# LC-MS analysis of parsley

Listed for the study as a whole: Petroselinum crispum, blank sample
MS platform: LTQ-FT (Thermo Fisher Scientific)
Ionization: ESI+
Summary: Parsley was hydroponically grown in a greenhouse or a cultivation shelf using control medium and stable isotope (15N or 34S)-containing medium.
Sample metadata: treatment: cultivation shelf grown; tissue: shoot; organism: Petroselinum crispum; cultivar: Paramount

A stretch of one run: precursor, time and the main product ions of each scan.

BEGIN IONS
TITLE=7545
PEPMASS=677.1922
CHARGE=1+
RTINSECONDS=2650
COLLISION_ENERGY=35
659.4714 999
644.5084 866
658.3524 816
647.1524 546
477.1769 508
633.5198 496
496.5618 456
645.4277 324
484.3873 312
627.5165 295
505.0895 285
520.4778 268
284.9932 251
427.9726 236
END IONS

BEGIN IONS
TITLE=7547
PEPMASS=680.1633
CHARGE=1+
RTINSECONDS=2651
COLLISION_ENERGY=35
395.1768 999
516.0635 224
498.1678 135
231.1114 89
316.0524 50
211.9705 43
273.0134 43
334.2529 40
END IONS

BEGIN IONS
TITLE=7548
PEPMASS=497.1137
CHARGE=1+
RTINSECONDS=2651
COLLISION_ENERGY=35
478.2867 999
479.3383 655
453.3197 369
460.2485 366
461.2330 157
411.2730 65
451.3561 41
452.2439 41
335.1349 40
334.2698 34
END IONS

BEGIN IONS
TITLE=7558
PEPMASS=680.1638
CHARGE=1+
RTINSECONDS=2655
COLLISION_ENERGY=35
395.1167 999
516.1501 206
498.1918 121
231.0119 94
211.9657 47
334.1414 46
316.0695 45
273.1125 34
376.8920 32
END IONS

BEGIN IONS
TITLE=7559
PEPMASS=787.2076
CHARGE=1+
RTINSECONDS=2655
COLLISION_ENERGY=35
287.1851 999
449.1567 633
339.1486 251
625.7292 195
769.4273 194
768.5231 169
431.1267 136
479.3889 119
751.2047 110
725.7754 109
743.5511 108
329.2579 108
746.4380 99
317.1636 91
END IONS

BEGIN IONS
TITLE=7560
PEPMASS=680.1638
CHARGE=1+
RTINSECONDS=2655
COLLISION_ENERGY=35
395.0722 999
396.0912 238
516.0419 236
498.1374 165
231.0032 79
334.1371 61
517.0333 61
212.0073 54
316.0490 36
499.2115 36
272.9958 35
END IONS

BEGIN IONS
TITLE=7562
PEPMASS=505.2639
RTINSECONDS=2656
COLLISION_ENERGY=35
487.3609 999
461.1974 255
373.2250 250
257.1676 207
459.2546 201
329.2086 175
317.2338 174
343.0109 147
430.0397 117
478.3359 114
358.2811 104
299.0834 103
469.1747 103
467.1821 100
END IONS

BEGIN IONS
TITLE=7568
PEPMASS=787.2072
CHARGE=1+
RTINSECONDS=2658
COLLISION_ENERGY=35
287.1461 999
449.1219 908
339.1803 613
769.2505 314
329.0286 193
625.2743 181
321.1786 176
479.2060 124
317.1703 121
353.2349 100
624.5930 96
431.0646 96
359.2987 92
768.2228 90
END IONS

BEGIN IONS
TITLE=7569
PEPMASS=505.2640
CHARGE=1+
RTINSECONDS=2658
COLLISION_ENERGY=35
487.2633 999
373.4615 849
461.2482 625
459.3382 466
428.6678 394
460.4743 361
357.9479 354
469.2898 297
257.1235 291
359.1545 270
378.8552 260
430.2751 235
371.1144 233
441.4840 221
END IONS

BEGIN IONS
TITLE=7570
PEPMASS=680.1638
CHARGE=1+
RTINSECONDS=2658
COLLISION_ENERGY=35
395.1224 999
516.0783 198
498.1547 128
231.1396 107
334.1534 44
316.1907 35
212.0862 35
END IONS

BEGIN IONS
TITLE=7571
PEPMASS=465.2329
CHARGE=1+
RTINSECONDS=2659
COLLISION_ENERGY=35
303.1311 999
447.2575 49
446.2487 47
249.0909 41
285.1656 37
333.0907 34
END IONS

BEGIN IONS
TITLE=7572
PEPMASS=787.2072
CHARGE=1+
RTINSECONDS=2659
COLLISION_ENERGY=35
287.0862 999
449.1198 714
339.0399 487
288.0938 225
625.2166 222
626.1157 211
329.1862 127
317.1297 123
321.3227 116
769.3046 107
770.5824 97
450.1388 96
480.3043 88
479.2937 71
END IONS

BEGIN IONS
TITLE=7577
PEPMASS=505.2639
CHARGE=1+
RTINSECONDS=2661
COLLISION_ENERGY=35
487.1409 999
373.3250 955
496.5160 673
473.5189 657
372.6961 623
343.3621 518
371.3341 459
317.2153 449
445.4283 387
461.4773 387
459.2812 362
488.6631 349
446.4591 320
401.7972 309
END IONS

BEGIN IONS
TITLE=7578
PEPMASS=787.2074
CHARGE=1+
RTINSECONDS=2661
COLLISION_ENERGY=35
287.0974 999
449.1478 795
339.1317 539
625.3098 226
329.2243 128
769.2841 128
479.2841 120
317.1382 102
321.1308 88
624.6331 80
430.9475 72
463.2650 47
746.7338 42
607.0018 39
END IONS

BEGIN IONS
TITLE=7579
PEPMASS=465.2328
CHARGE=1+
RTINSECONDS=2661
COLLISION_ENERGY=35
303.1697 999
446.2085 104
249.0092 85
267.1220 81
447.2356 79
333.1318 57
170.9640 47
285.1343 45
152.9774 35
END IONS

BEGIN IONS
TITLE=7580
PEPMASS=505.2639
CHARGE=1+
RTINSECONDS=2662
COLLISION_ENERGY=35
377.1247 999
488.4402 315
374.0228 147
211.0928 105
417.2097 101
470.3143 101
487.4458 96
440.7849 79
373.1109 76
497.3113 67
474.1287 66
339.0977 62
341.2146 61
359.0928 60
END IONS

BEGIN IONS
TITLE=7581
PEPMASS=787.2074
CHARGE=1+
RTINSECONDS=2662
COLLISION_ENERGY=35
287.0652 999
449.0284 714
339.0140 393
450.2452 346
288.1080 330
626.1893 217
769.4269 186
625.2345 185
329.1718 171
340.1754 161
770.2755 158
317.1684 131
321.1275 118
431.8786 111
END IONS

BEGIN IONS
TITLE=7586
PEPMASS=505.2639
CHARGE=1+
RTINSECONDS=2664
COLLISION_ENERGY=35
377.1892 999
488.3213 300
321.1306 135
439.9648 134
338.9793 134
374.1857 109
373.3423 103
341.2147 75
471.2180 69
496.5312 65
414.3345 62
394.4351 57
462.3678 47
446.3931 46
END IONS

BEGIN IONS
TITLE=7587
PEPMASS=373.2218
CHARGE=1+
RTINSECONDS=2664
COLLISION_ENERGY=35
211.1394 999
192.9192 344
175.0497 209
135.1288 176
313.0121 128
355.1724 82
118.9622 77
314.1670 67
331.7852 53
109.1063 50
END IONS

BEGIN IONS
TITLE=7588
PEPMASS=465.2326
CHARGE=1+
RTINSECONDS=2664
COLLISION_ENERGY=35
303.1289 999
446.3283 157
249.0003 115
447.2648 108
267.2037 94
333.1224 76
171.0173 66
285.0073 61
153.0979 35
231.0494 30
END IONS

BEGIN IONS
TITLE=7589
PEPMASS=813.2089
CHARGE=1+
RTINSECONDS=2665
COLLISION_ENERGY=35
519.2518 999
651.1533 842
271.1490 598
433.1101 60
565.1570 41
795.3723 40
403.2484 34
END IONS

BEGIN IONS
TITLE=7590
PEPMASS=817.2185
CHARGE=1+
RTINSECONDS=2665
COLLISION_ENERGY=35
287.2029 999
449.1893 929
368.9639 596
655.2431 346
798.5195 342
522.2413 315
568.3772 270
373.2748 267
713.4728 252
329.2522 250
784.7303 197
351.1813 187
654.2086 185
520.0919 177
END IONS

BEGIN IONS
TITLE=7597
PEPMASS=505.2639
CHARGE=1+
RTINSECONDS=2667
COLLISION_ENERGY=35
377.1709 999
488.3049 910
338.9549 829
320.9794 779
373.8384 397
487.5166 305
320.3576 260
462.3919 215
460.3710 210
312.8955 187
212.2391 184
445.3593 123
308.2610 114
344.9522 106
END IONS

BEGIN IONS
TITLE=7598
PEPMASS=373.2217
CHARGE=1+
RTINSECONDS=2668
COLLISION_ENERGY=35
211.1291 999
355.2188 318
193.2163 313
175.1151 177
134.9913 148
119.0212 115
313.0987 110
345.3459 77
314.3337 73
310.1374 66
227.1496 60
359.4348 39
196.9023 38
343.1383 38
END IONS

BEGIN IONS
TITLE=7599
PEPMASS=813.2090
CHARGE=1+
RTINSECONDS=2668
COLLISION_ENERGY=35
519.1028 999
651.1596 873
271.0430 619
433.1992 66
END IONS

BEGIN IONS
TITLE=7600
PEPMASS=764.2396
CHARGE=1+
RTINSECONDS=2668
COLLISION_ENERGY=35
720.3257 999
681.2056 601
420.2419 57
746.1247 46
549.2454 32
END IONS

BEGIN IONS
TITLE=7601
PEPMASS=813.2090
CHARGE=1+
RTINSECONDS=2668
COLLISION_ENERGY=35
519.1888 999
651.1965 776
271.1124 547
520.2878 236
652.1903 224
272.1994 61
433.1027 56
403.2206 37
END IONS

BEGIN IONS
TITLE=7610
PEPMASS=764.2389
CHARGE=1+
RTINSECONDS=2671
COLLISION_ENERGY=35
720.3600 999
681.1644 554
746.2604 45
420.3255 42
END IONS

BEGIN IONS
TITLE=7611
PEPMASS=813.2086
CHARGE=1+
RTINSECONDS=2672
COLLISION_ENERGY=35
519.1455 999
651.1577 794
271.0713 593
433.1448 68
565.1325 45
END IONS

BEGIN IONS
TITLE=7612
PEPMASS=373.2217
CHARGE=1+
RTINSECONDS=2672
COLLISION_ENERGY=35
211.0256 999
313.2337 429
193.0516 251
135.1002 199
354.7552 145
175.1528 140
119.0963 138
356.3421 138
239.1947 131
309.2240 130
314.3655 108
341.0799 96
269.3132 88
214.0815 71
END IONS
